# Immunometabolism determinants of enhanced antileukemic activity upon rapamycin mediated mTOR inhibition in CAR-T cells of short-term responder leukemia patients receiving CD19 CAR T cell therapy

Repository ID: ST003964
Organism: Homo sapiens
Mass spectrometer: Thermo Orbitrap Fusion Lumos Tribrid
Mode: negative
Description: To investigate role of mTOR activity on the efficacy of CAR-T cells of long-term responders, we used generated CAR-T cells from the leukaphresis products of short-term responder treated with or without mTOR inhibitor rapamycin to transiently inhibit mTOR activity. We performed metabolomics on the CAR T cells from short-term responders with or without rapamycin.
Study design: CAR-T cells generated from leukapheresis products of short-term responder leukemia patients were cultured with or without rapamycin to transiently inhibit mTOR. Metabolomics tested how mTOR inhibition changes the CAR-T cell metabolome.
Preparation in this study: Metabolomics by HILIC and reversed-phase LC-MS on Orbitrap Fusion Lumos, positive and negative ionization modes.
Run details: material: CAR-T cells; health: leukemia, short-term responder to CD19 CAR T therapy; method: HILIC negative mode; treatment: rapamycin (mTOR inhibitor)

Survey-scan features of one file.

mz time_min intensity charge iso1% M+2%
125.8999 9.43 2.3e5 - - -
262.9896 9.43 1.0e5 - - -
278.0005 9.46 2.0e5 - - -
237.9499 9.46 1.0e5 - - -
198.9902 9.46 9.4e4 - - -
254.9610 9.46 8.3e4 - - -
289.9083 9.46 6.3e4 - - -
355.9780 9.46 5.8e4 1 37 -
315.9278 9.46 5.7e4 - - -
294.8883 9.46 4.2e4 - - -
87.0088 9.48 2.9e5 1 5 -
256.9611 9.48 2.0e5 - - -
209.9341 9.48 1.6e5 - - -
211.9309 9.48 7.1e4 - - -
334.9385 9.48 4.7e4 - - -
174.9538 9.49 2.2e5 - - -
234.9210 9.49 1.7e5 - - -
233.9242 9.49 1.3e5 - - -
212.9275 9.49 1.2e5 - - -
116.9725 9.49 1.2e5 - - -
292.9460 9.49 1.0e5 - - -
290.9052 9.49 6.2e4 - - -
258.9571 9.49 5.7e4 - - -
114.9206 9.49 5.2e4 - - -
176.9495 9.49 5.0e4 - - -
391.9084 9.49 4.4e4 - - -
346.8789 9.49 4.3e4 - - -
95.9523 9.50 1.7e5 - - -
112.9551 9.50 1.3e5 - - -
136.8917 9.50 4.5e5 - - -
94.9251 9.50 3.2e5 - - -
135.8948 9.50 1.6e5 - - -
257.8192 9.50 1.6e5 - - -
153.8686 9.50 1.2e5 - - -
155.8657 9.50 9.1e4 - - -
225.0261 9.50 7.5e4 - - -
243.0096 9.50 7.0e4 - - -
128.9992 9.50 6.4e4 - - -
162.8425 9.50 6.3e4 - - -
132.9002 9.50 6.2e4 - - -
144.8697 9.50 5.6e4 - - -
146.8667 9.50 5.4e4 - - -
137.8918 9.50 4.8e4 - - -
115.0037 9.51 1.8e5 - - -
270.9260 9.52 5.1e4 - - -
168.9141 9.53 6.4e4 - - -
164.8393 9.53 5.8e4 - - -
171.8887 9.53 5.7e4 - - -
192.9586 9.54 1.1e5 - - -
171.9469 9.54 4.5e4 - - -
118.9695 9.55 4.8e4 - - -
299.0061 9.55 4.7e4 - - -
98.9720 9.59 3.5e5 - - -
272.8832 9.60 3.3e5 - - -
147.9466 9.60 7.2e4 - - -
114.9204 9.60 5.8e4 - - -
223.0337 9.61 4.8e5 - - -
223.0394 9.61 4.0e5 - - -
239.0076 9.61 1.2e5 - - -
173.0455 9.61 9.9e4 - - -
309.1709 9.61 7.6e4 - - -
213.0284 9.61 7.0e4 - - -
423.0538 9.61 6.3e4 - - -
240.0473 9.61 5.0e4 - - -
263.9498 9.62 3.1e5 1 11 30
100.9337 9.62 2.6e5 - - -
334.0344 9.62 1.6e5 1 18 -
195.9058 9.62 1.3e5 - - -
341.9661 9.62 8.1e4 - - -
145.0507 9.62 6.7e4 - - -
274.9754 9.62 5.4e4 - - -
231.0874 9.62 4.6e4 - - -
300.9389 9.62 4.2e4 - - -
394.0554 9.63 4.9e5 1 22 -
130.0510 9.63 3.2e5 - - -
290.9688 9.63 2.4e5 1 13 -
285.9998 9.63 2.4e5 1 10 11
225.0307 9.63 1.5e5 - - -
299.0198 9.63 1.5e5 - - -
245.9837 9.63 1.5e5 - - -
191.0198 9.63 1.4e5 - - -
195.0448 9.63 1.3e5 - - -
285.0993 9.63 1.3e5 - - -
155.0099 9.63 1.1e5 - - -
111.0201 9.63 1.0e5 - - -
88.0405 9.63 9.6e4 - - -
432.9535 9.63 5.8e4 - - -
132.9235 9.63 5.7e4 - - -
301.0169 9.63 5.4e4 - - -
511.1284 9.63 4.5e4 - - -
192.9114 9.63 4.2e4 - - -
323.0643 9.64 4.2e5 1 14 -
263.0520 9.64 2.8e5 1 12 -
303.1099 9.64 2.3e5 1 12 -
260.0710 9.64 2.3e5 - - -
369.1132 9.64 1.9e5 1 18 -
250.0526 9.64 1.5e5 - - -
115.9208 9.64 1.1e5 - - -
435.1425 9.64 8.0e4 1 22 -
113.9890 9.64 7.6e4 - - -
